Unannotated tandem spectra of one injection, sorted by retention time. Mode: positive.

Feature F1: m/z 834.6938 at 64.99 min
{184.071 ... 100; 747.481 ... 10; 185.074 ... 10; 361.269 ... 8; 207.995 ... 5; 186.075 ... 5}

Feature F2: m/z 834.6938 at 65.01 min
{474.435 ... 100; 747.613 ... 41; 775.688 ... 34; 816.728 ... 33; 448.420 ... 25; 361.349 ... 19; 184.028 ... 14; 776.839 ... 14; 791.841 ... 12; 693.737 ... 12; 825.404 ... 11; 649.601 ... 9; 635.626 ... 9; 464.565 ... 8}

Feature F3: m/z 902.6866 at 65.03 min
{843.672 ... 100; 842.648 ... 68; 184.003 ... 61; 520.588 ... 12; 761.819 ... 5}

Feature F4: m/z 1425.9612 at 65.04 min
{849.479 ... 100; 850.572 ... 95; 823.620 ... 43; 822.883 ... 43; 574.566 ... 40; 853.476 ... 37; 878.730 ... 36; 851.907 ... 29; 877.428 ... 28; 575.560 ... 25; 824.701 ... 22; 577.521 ... 21; 1169.254 ... 20; 1408.046 ... 20}

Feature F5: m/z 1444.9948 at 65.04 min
{871.370 ... 100; 897.547 ... 97; 872.777 ... 82; 844.509 ... 80; 843.544 ... 77; 898.554 ... 67; 851.554 ... 60; 880.582 ... 55; 854.481 ... 53; 879.493 ... 52; 869.521 ... 49; 825.472 ... 48; 826.463 ... 37; 1380.998 ... 35}

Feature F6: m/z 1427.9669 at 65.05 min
{1410.514 ... 100; 880.686 ... 68; 877.778 ... 61; 1320.368 ... 46; 577.505 ... 42; 1012.082 ... 40; 760.709 ... 35; 1080.151 ... 34; 849.949 ... 33; 1331.605 ... 33; 1168.685 ... 32; 910.688 ... 28; 550.760 ... 26; 1275.220 ... 26}

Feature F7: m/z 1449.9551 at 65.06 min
{274.965 ... 100; 256.955 ... 19; 95.084 ... 15; 109.100 ... 10; 121.099 ... 9; 195.000 ... 9; 176.990 ... 8; 275.969 ... 8; 602.514 ... 7; 574.482 ... 6; 93.069 ... 5; 135.115 ... 5; 573.480 ... 4; 276.969 ... 4}

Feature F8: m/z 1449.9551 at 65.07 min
{876.531 ... 100; 848.499 ... 96; 875.509 ... 81; 849.534 ... 64; 847.517 ... 57; 877.503 ... 48; 874.526 ... 43; 601.647 ... 36; 850.516 ... 35; 602.603 ... 32; 873.538 ... 29; 573.583 ... 28; 575.570 ... 28; 574.575 ... 27}

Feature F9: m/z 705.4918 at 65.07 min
{579.352 ... 100; 453.213 ... 92; 705.492 ... 57; 327.074 ... 46; 184.071 ... 36}

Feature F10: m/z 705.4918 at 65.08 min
{579.406 ... 100; 453.230 ... 11}

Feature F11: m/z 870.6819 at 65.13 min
{184.025 ... 100; 852.029 ... 14; 841.278 ... 13; 586.115 ... 11; 465.278 ... 9; 746.609 ... 7; 802.643 ... 6; 606.611 ... 6; 685.488 ... 6; 636.466 ... 4; 617.744 ... 4}

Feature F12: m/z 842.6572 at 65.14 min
{183.976 ... 100; 718.637 ... 69; 783.724 ... 53; 518.380 ... 15; 673.401 ... 11; 719.549 ... 11; 560.197 ... 10; 464.526 ... 9; 745.004 ... 7; 751.271 ... 6; 783.061 ... 5; 642.527 ... 5; 795.450 ... 5; 812.894 ... 4}

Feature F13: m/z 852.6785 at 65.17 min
{184.025 ... 100; 711.667 ... 56; 793.732 ... 29; 792.776 ... 5}

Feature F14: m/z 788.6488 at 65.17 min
{184.018 ... 100; 779.691 ... 11; 732.237 ... 10; 166.033 ... 10; 770.709 ... 8; 765.189 ... 7; 665.678 ... 6; 505.821 ... 6; 550.146 ... 5; 522.347 ... 5; 482.538 ... 5; 714.714 ... 5; 660.788 ... 4}

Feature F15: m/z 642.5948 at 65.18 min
{292.295 ... 100; 264.265 ... 47; 97.100 ... 10; 95.085 ... 9; 264.858 ... 6; 460.831 ... 6; 618.179 ... 6; 191.980 ... 5; 439.902 ... 5; 635.849 ... 5}

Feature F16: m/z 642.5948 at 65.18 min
{292.236 ... 100; 264.287 ... 42; 341.261 ... 42; 607.561 ... 35; 624.587 ... 19; 625.600 ... 16; 368.386 ... 5}

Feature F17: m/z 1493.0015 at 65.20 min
{746.648 ... 100; 873.436 ... 65; 744.735 ... 46; 900.698 ... 43; 891.517 ... 38; 901.587 ... 35; 874.528 ... 32; 1474.928 ... 32; 1212.828 ... 24; 760.718 ... 24; 875.573 ... 22; 773.857 ... 22; 902.613 ... 22; 747.549 ... 21}

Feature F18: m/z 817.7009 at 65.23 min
{184.046 ... 100; 799.861 ... 19; 758.573 ... 13; 185.004 ... 8; 186.036 ... 7; 693.711 ... 6; 607.789 ... 6}

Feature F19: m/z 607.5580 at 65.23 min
{607.557 ... 100; 95.084 ... 58; 109.100 ... 42; 97.100 ... 30; 123.115 ... 24; 111.116 ... 17; 267.265 ... 17; 137.131 ... 12; 249.254 ... 5; 151.146 ... 4; 125.131 ... 3; 165.162 ... 3}

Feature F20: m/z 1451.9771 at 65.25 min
{849.487 ... 100; 876.596 ... 72; 850.581 ... 71; 877.575 ... 64; 851.472 ... 55; 878.667 ... 46; 875.587 ... 45; 604.686 ... 35; 574.488 ... 33; 874.625 ... 28; 601.758 ... 27; 603.639 ... 25; 575.562 ... 23; 600.575 ... 19}

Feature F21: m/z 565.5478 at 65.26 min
{565.548 ... 100; 95.084 ... 38; 239.233 ... 29; 109.100 ... 26; 97.100 ... 25; 297.274 ... 23; 123.115 ... 16; 257.244 ... 13; 99.116 ... 13; 113.131 ... 11; 137.131 ... 11; 111.115 ... 10; 282.275 ... 10; 151.146 ... 6}

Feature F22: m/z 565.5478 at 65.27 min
{309.234 ... 100; 291.309 ... 50; 253.304 ... 40; 297.242 ... 31; 183.219 ... 25; 169.163 ... 24; 141.047 ... 16; 197.156 ... 16; 239.234 ... 15; 155.066 ... 14; 127.144 ... 14; 281.256 ... 14; 211.192 ... 12; 547.481 ... 12}

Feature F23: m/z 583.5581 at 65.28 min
{583.566 ... 100; 565.661 ... 17; 566.939 ... 16; 575.521 ... 14; 541.399 ... 10; 298.371 ... 9; 353.204 ... 9; 523.527 ... 8; 561.953 ... 7; 409.167 ... 7; 354.934 ... 7; 527.547 ... 7; 550.857 ... 7; 283.342 ... 6}

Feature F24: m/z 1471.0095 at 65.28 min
{869.496 ... 100; 895.587 ... 80; 897.634 ... 67; 879.500 ... 62; 851.544 ... 61; 898.484 ... 55; 871.576 ... 53; 576.579 ... 40; 870.520 ... 38; 853.652 ... 36; 896.598 ... 33; 854.492 ... 25; 872.684 ... 23; 1454.604 ... 19}

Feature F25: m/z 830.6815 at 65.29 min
{184.017 ... 100; 185.030 ... 21; 689.717 ... 10; 186.081 ... 10; 490.207 ... 7}

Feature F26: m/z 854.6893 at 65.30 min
{183.996 ... 100; 713.741 ... 29; 185.068 ... 11; 795.728 ... 9; 794.578 ... 5}

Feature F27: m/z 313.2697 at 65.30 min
{313.270 ... 100; 95.084 ... 22; 257.244 ... 17; 109.100 ... 14; 123.115 ... 8; 97.100 ... 7; 239.234 ... 5; 103.074 ... 4; 137.131 ... 4; 111.115 ... 2; 117.090 ... 2; 151.146 ... 1; 221.224 ... 1; 173.152 ... 1}

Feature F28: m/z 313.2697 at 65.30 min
{257.224 ... 100; 239.175 ... 79; 123.166 ... 20; 109.084 ... 19; 95.110 ... 14; 221.250 ... 11; 97.082 ... 9; 137.166 ... 9; 151.072 ... 8; 111.093 ... 6; 125.112 ... 6}

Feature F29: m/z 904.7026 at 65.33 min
{183.985 ... 100; 845.555 ... 20; 886.951 ... 12; 592.551 ... 10; 492.514 ... 7; 846.790 ... 6; 763.793 ... 5; 885.951 ... 4; 721.674 ... 4}

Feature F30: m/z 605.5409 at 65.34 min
{265.259 ... 100; 267.306 ... 50; 586.852 ... 27; 587.623 ... 23; 539.863 ... 10; 313.377 ... 10; 167.073 ... 8; 531.645 ... 8; 135.051 ... 8; 596.702 ... 7; 479.970 ... 6; 293.176 ... 6; 159.121 ... 6; 178.189 ... 6}

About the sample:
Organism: Homo sapiens
Acquired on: LTQ Orbitrap Velos
This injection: extract: MPLEx chloroform/methanol, organic phase (lipids); material: cultured lung cells, lipid extract; time: 7 h; strain: Calu-3; treatment: pandemic H1N1 influenza virus (Cal04); method: lipidomics LC-MS/MS, positive mode, C18 column, LTQ Orbitrap Velos
Title: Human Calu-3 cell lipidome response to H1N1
